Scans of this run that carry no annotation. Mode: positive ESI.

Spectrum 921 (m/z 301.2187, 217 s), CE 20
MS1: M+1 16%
72.0840 [112] / 113.0630 [73] /
114.0946 [999] / 131.1214 [196] /
242.1813 [186] / 255.1201 [95] /
283.2064 [125] / 299.1436 [125] /
301.2192 [206]

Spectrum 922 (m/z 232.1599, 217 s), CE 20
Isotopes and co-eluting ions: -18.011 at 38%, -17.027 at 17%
93.0736 [543] / 135.0848 [388] /
196.1383 [588] / 199.0995 [392] /
214.1495 [999]

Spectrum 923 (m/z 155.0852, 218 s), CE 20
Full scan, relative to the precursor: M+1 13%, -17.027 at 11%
70.0680 [191] / 82.0675 [390] /
100.0792 [291] / 109.0797 [999] /
128.0754 [759]

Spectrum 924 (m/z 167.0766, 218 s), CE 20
75.0469 [612] / 85.0683 [973] /
89.0624 [999]

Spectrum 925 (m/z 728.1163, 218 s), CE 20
87.0477 [242] / 89.0630 [999] /
101.0629 [229] / 101.0992 [230] /
103.0782 [526] / 133.0898 [834] /
147.1054 [391] / 177.1164 [311] /
191.1312 [264] / 301.1228 [474]

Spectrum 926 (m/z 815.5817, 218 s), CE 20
89.0626 [999] / 103.0781 [575] /
133.0904 [713] / 147.1073 [394] /
301.1237 [939] / 315.1395 [521] /
316.1435 [287] / 583.2634 [372]

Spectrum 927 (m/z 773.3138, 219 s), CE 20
73.0311 [266] / 87.0832 [286] /
89.0628 [999] / 101.0993 [262] /
103.0789 [516] / 115.1147 [247] /
131.1122 [238] / 133.0902 [864] /
145.1281 [246] / 147.1053 [818] /
177.1166 [350] / 191.1318 [346] /
313.1596 [247] / 773.3126 [770]

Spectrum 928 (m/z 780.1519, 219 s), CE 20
89.0629 [999] / 103.0785 [464] /
133.0895 [566] / 147.1049 [536] /
177.1175 [234] / 191.1328 [301] /
315.1409 [267] / 333.1496 [386]

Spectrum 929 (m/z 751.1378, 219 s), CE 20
87.0478 [213] / 87.0831 [260] /
89.0628 [999] / 101.0628 [188] /
103.0794 [471] / 133.0894 [492] /
145.1264 [184] / 147.1061 [318] /
161.1216 [190] / 191.1320 [265]

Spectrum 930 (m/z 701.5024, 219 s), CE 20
89.0632 [999] / 103.0786 [496] /
133.0897 [519] / 147.1061 [385] /
177.1150 [250] / 191.1329 [267]

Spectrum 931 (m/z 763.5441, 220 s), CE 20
89.0627 [865] / 103.0786 [660] /
133.0898 [999] / 147.1055 [382] /
159.1428 [244] / 177.1159 [363] /
191.1326 [210] / 301.1245 [211]

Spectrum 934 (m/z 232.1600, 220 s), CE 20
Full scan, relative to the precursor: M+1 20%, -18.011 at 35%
83.0885 [117] / 93.0725 [186] /
97.1037 [124] / 107.0878 [117] /
124.1177 [129] / 125.1010 [132] /
135.0843 [143] / 196.1389 [272] /
199.1019 [142] / 214.1482 [999]

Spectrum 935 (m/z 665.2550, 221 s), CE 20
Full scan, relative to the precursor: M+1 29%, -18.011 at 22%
89.0628 [524] / 103.0786 [193] /
133.0894 [334] / 147.1067 [173] /
177.1159 [132] / 315.1388 [547] /
333.1135 [207] / 333.1521 [142] /
443.1512 [250] / 461.1703 [186] /
529.2136 [208] / 530.2169 [130] /
647.2430 [300] / 665.2542 [999]

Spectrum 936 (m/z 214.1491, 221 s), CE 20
170.0857 [856] / 214.1487 [999]

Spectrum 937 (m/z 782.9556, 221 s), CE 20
89.0628 [999] / 103.0797 [591] /
117.0942 [257] / 133.0900 [584] /
147.1061 [363] / 159.1409 [244] /
161.1222 [272] / 177.1159 [238] /
191.1320 [298] / 205.1495 [240] /
333.1500 [430]

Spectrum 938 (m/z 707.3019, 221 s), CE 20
89.0630 [999] / 101.0630 [259] /
101.0991 [180] / 103.0793 [528] /
115.1152 [160] / 133.0900 [589] /
147.1057 [357] / 177.1174 [239] /
191.1327 [288]

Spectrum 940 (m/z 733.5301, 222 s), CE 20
89.0627 [999] / 101.1001 [272] /
103.0783 [750] / 131.1103 [221] /
133.0900 [667] / 147.1058 [379] /
177.1158 [232] / 232.1597 [336]

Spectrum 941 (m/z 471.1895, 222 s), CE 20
299.1440 [293] / 325.1260 [502] /
326.1267 [140] / 371.1644 [192] /
411.1661 [159] / 429.1744 [176] /
471.1830 [999]

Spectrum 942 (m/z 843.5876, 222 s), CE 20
87.0836 [612] / 89.0634 [999] /
103.0792 [837] / 133.0912 [832] /
147.1074 [755] / 333.1483 [824]

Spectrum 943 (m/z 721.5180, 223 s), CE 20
87.0475 [266] / 87.0841 [331] /
89.0631 [999] / 103.0792 [702] /
133.0896 [726] / 147.1059 [664] /
177.1158 [375] / 191.1318 [352]

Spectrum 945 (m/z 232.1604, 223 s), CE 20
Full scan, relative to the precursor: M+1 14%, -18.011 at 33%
79.0571 [75] / 83.0881 [133] /
97.1041 [250] / 107.0892 [113] /
124.1160 [70] / 125.0995 [163] /
135.0839 [81] / 196.1378 [343] /
197.1405 [63] / 199.1006 [72] /
214.1486 [999] / 215.1532 [96]

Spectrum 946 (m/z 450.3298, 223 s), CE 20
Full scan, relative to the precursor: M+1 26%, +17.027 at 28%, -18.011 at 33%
339.2769 [187] / 414.3065 [999] /
415.3102 [177] / 432.3195 [309] /
450.3272 [440]

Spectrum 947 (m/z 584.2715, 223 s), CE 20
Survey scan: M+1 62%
283.1117 [49] / 286.1367 [174] /
287.1400 [49] / 295.1136 [67] /
296.1178 [62] / 297.1288 [105] /
299.1444 [999] / 300.1487 [197] /
581.2460 [129] / 582.2516 [361] /
584.2701 [768]

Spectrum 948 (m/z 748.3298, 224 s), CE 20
87.0845 [244] / 89.0624 [999] /
101.0991 [179] / 103.0787 [377] /
117.0946 [188] / 133.0901 [762] /
145.1257 [209] / 147.1056 [441] /
177.1162 [330] / 191.1320 [224] /
232.1586 [305] / 301.1251 [503]

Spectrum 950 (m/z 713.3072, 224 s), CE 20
73.0310 [256] / 87.0461 [226] /
87.0839 [302] / 89.0628 [999] /
101.0623 [213] / 101.0992 [267] /
103.0784 [707] / 133.0902 [879] /
147.1057 [378] / 177.1156 [294] /
191.1328 [369]

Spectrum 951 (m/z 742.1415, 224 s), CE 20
89.0630 [999] / 101.0634 [347] /
101.0990 [288] / 103.0787 [575] /
133.0895 [911] / 147.1054 [488] /
177.1171 [308] / 191.1319 [314] /
235.1609 [314] / 315.1407 [559]

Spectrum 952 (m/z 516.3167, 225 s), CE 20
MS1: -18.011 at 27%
339.2741 [46] / 462.2745 [58] /
464.2905 [999] / 465.2935 [339] /
466.2947 [61] / 482.3018 [310] /
483.3061 [91] / 500.3120 [203] /
501.3137 [59]

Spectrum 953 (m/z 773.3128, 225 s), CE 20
89.0627 [922] / 101.0635 [227] /
103.0794 [506] / 115.1152 [228] /
133.0901 [616] / 145.1287 [175] /
147.1061 [472] / 191.1319 [215] /
313.1600 [256] / 773.3167 [999]

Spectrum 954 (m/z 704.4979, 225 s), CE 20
89.0629 [999] / 101.0995 [227] /
103.0782 [660] / 133.0892 [928] /
147.1060 [480] / 177.1177 [274] /
191.1320 [377]

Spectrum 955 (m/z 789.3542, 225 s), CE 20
87.0470 [254] / 87.0833 [234] /
89.0628 [999] / 101.0635 [269] /
103.0784 [559] / 117.0955 [254] /
133.0902 [740] / 147.1057 [558] /
159.1416 [265] / 177.1165 [364] /
191.1324 [309]

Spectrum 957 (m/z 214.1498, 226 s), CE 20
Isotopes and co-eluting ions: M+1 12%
170.0840 [999] / 185.1086 [543] /
214.1488 [618]

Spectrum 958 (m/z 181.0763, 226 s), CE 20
124.0552 [806] / 181.0766 [999]

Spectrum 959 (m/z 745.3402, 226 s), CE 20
87.0471 [286] / 87.0832 [365] /
89.0634 [999] / 101.0635 [235] /
101.0991 [265] / 103.0790 [538] /
133.0892 [731] / 147.1055 [620] /
177.1168 [291] / 191.1329 [315] /
232.1597 [319] / 301.1212 [286]

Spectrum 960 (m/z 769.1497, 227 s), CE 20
87.0467 [245] / 89.0620 [999] /
101.0993 [297] / 103.0791 [694] /
133.0899 [905] / 145.1254 [307] /
147.1067 [411] / 159.1440 [233] /
177.1165 [359]

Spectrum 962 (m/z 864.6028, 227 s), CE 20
89.0630 [999] / 103.0787 [370] /
133.0892 [624] / 177.1189 [410]

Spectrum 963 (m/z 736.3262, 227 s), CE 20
85.0674 [206] / 87.0476 [183] /
89.0628 [999] / 101.0622 [333] /
103.0788 [623] / 117.0953 [168] /
133.0900 [730] / 145.1271 [165] /
147.1058 [395] / 177.1158 [188] /
191.1320 [243] / 205.1481 [207]

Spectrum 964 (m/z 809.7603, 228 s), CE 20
89.0627 [999] / 103.0792 [654] /
133.0902 [610] / 147.1056 [290] /
177.1156 [241] / 191.1329 [256] /
301.1235 [249] / 583.2662 [308]

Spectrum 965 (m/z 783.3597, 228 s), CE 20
87.0468 [243] / 87.0831 [281] /
89.0623 [999] / 101.0984 [193] /
103.0783 [460] / 133.0898 [533] /
145.1265 [250] / 147.1061 [496] /
191.1327 [192] / 333.1509 [753] /
334.1512 [275]

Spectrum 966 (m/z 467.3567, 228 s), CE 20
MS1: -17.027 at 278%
135.1218 [80] / 195.1426 [86] /
299.1443 [87] / 325.1245 [167] /
339.2728 [117] / 371.1630 [76] /
395.2991 [74] / 413.3112 [96] /
414.3062 [999] / 415.3099 [298] /
416.3145 [74] / 432.3176 [548] /
433.3204 [159] / 450.3275 [307] /
451.3242 [84]

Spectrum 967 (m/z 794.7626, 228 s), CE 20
89.0629 [999] / 101.0619 [256] /
101.0990 [336] / 103.0789 [898] /
115.1158 [325] / 133.0898 [786] /
147.1050 [471] / 159.1411 [256] /
161.1225 [271] / 177.1165 [295] /
191.1333 [267] / 333.1513 [329]

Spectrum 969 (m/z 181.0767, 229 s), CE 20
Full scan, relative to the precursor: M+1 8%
124.0541 [264] / 138.0703 [324] /
181.0770 [999]

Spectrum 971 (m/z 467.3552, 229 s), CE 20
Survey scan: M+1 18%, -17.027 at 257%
76.0422 [75] / 135.1210 [76] /
195.1423 [64] / 299.1456 [54] /
325.1215 [74] / 339.2729 [122] /
413.3125 [54] / 414.3064 [999] /
415.3096 [263] / 416.3147 [50] /
429.1730 [58] / 432.3175 [458] /
433.3198 [152] / 450.3271 [315] /
451.3311 [85]

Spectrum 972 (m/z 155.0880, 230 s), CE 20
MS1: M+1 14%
67.0316 [137] / 70.0672 [189] /
82.0676 [253] / 100.0792 [368] /
109.0795 [999] / 128.0750 [669]

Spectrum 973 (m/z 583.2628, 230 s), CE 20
253.1031 [73] / 283.1117 [100] /
286.1369 [197] / 287.1385 [47] /
295.1134 [280] / 296.1175 [50] /
297.1281 [101] / 299.1447 [999] /
300.1489 [187] / 466.3073 [49] /
522.2339 [59] / 537.2538 [56] /
581.2474 [616] / 583.2630 [899]

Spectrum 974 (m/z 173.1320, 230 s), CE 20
72.0464 [494] / 114.0963 [999] /
131.1231 [493]

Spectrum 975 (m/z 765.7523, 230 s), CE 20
87.0466 [189] / 87.0835 [173] /
89.0629 [999] / 103.0786 [378] /
133.0895 [504] / 145.1274 [147] /
147.1067 [301] / 159.1419 [159] /
177.1169 [207] / 191.1344 [195] /
315.1393 [482] / 316.1447 [143]

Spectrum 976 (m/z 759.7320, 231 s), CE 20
87.0832 [252] / 89.0626 [999] /
101.0998 [321] / 103.0786 [548] /
117.0948 [287] / 133.0902 [997] /
145.1266 [211] / 147.1065 [509] /
159.1415 [223] / 177.1161 [261] /
191.1318 [210] / 315.1384 [279] /
475.1773 [200]

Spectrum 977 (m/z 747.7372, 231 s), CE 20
87.0832 [253] / 89.0627 [835] /
101.0633 [165] / 101.0990 [212] /
103.0788 [539] / 115.1157 [157] /
133.0899 [715] / 147.1056 [311] /
159.1431 [188] / 161.1219 [150] /
191.1328 [261] / 232.1608 [250] /
299.1447 [180] / 301.1238 [999] /
302.1241 [169]

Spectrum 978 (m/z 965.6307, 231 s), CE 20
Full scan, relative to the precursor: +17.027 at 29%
414.3082 [160] / 432.3194 [298] /
450.3276 [392] / 451.3336 [165] /
462.2764 [242] / 480.2864 [423] /
498.2973 [834] / 499.2981 [299] /
500.3086 [187] / 516.3083 [945] /
517.3143 [427] / 518.3157 [156] /
965.6237 [999]

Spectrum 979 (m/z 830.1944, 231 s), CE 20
87.0831 [324] / 89.0624 [999] /
101.0985 [299] / 103.0777 [507] /
133.0894 [543] / 147.1051 [348] /
191.1324 [296] / 315.1408 [467]

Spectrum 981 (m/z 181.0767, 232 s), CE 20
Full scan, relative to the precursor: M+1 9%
67.0317 [110] / 69.0474 [94] /
83.0631 [53] / 96.0594 [78] /
110.0750 [116] / 113.0373 [72] /
122.0630 [59] / 124.0540 [304] /
137.0865 [85] / 138.0701 [421] /
163.0653 [79] / 181.0769 [999]

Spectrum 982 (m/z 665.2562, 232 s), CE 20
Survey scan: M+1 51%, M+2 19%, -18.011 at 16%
89.0622 [330] / 103.0791 [98] /
133.0896 [235] / 147.1053 [105] /
177.1166 [103] / 315.1039 [199] /
315.1396 [580] / 316.1440 [114] /
333.1141 [205] / 443.1509 [419] /
444.1584 [131] / 461.1632 [451] /
462.1664 [133] / 529.2145 [218] /
530.2036 [207] / 587.2184 [179] /
647.2457 [246] / 648.2499 [113] /
665.2541 [999]

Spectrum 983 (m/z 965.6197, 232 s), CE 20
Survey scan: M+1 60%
432.3175 [206] / 433.3196 [114] /
450.3271 [308] / 451.3304 [177] /
462.2730 [177] / 480.2844 [357] /
481.2865 [138] / 482.2974 [112] /
498.2953 [970] / 499.2976 [257] /
500.3076 [152] / 516.3061 [999] /
517.3093 [307] / 965.6273 [895]

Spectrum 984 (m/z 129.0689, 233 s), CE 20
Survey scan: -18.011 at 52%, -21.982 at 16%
84.0471 [999] / 100.0791 [938]

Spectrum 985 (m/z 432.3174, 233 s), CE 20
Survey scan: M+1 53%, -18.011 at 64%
119.0888 [999] / 135.0839 [276] /
229.1480 [242] / 414.3086 [915] /
415.2189 [298] / 415.3084 [351] /
432.3173 [238]

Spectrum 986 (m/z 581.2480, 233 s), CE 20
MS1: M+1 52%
253.1021 [75] / 283.1129 [215] /
286.1368 [225] / 295.1130 [450] /
296.1157 [82] / 297.1286 [138] /
299.1441 [734] / 300.1486 [64] /
367.3414 [36] / 368.3439 [41] /
464.2863 [39] / 466.3076 [33] /
522.2371 [73] / 537.2587 [93] /
538.2542 [35] / 579.2230 [30] /
581.2471 [999]

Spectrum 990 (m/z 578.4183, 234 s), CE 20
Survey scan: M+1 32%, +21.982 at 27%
141.0208 [89] / 253.1034 [231] /
283.1132 [355] / 295.1131 [999] /
296.1177 [91] / 299.1427 [187] /
367.3434 [319] / 368.3439 [120] /
522.2360 [149] / 537.2576 [209]

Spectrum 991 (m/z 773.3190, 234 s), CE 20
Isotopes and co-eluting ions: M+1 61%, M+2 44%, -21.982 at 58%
89.0631 [582] / 101.0627 [153] /
101.0997 [128] / 103.0792 [236] /
115.1154 [150] / 133.0899 [372] /
147.1064 [317] / 177.1156 [137] /
181.0763 [225] / 191.1328 [159] /
301.1218 [103] / 313.1596 [253] /
773.3125 [999]

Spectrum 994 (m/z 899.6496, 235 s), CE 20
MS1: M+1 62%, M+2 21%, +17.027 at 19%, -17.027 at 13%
89.0630 [68] / 103.0780 [59] /
133.0906 [67] / 414.3066 [597] /
415.3100 [160] / 432.3174 [999] /
433.3181 [347] / 450.3278 [973] /
451.3298 [332] / 452.3364 [79] /
583.2633 [84] / 627.5432 [104] /
899.6447 [566]

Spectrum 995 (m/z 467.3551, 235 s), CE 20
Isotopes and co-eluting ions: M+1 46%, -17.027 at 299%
135.1210 [52] / 158.0852 [53] /
195.1427 [51] / 339.2735 [111] /
414.3067 [999] / 415.3102 [275] /
416.3165 [47] / 432.3168 [543] /
433.3205 [145] / 450.3273 [259] /
451.3311 [76]

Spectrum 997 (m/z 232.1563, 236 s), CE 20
67.0569 [61] / 69.0723 [67] /
79.0565 [90] / 83.0884 [153] /
85.0317 [86] / 91.0572 [57] /
93.0729 [203] / 97.1042 [227] /
107.0894 [168] / 117.0730 [91] /
124.1157 [80] / 125.0994 [102] /
135.0839 [152] / 153.0948 [78] /
163.0807 [67] / 181.0902 [88] /
196.1379 [385] / 199.1022 [147] /
214.1489 [999] / 215.1531 [128]

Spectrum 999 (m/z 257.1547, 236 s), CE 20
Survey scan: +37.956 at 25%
83.0881 [355] / 84.0472 [381] /
129.0703 [288] / 130.0536 [999] /
147.0804 [291]

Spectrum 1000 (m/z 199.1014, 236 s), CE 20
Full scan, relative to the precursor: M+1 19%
181.0759 [999]

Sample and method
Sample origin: Homo sapiens
Instrument: Bruker Impact II QqTOF
Study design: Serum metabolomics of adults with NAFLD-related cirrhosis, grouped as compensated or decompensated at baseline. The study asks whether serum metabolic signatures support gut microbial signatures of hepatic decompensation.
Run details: method: HILIC; SeQuant ZIC-pHILIC Column; Bruker Impact II QqTOF; material: serum; clinical group: decompensated NAFLD-related cirrhosis; chromatography: HILIC; SeQuant ZIC-pHILIC Column
Dataset: Cirrhosis-related metabolomics study
Repository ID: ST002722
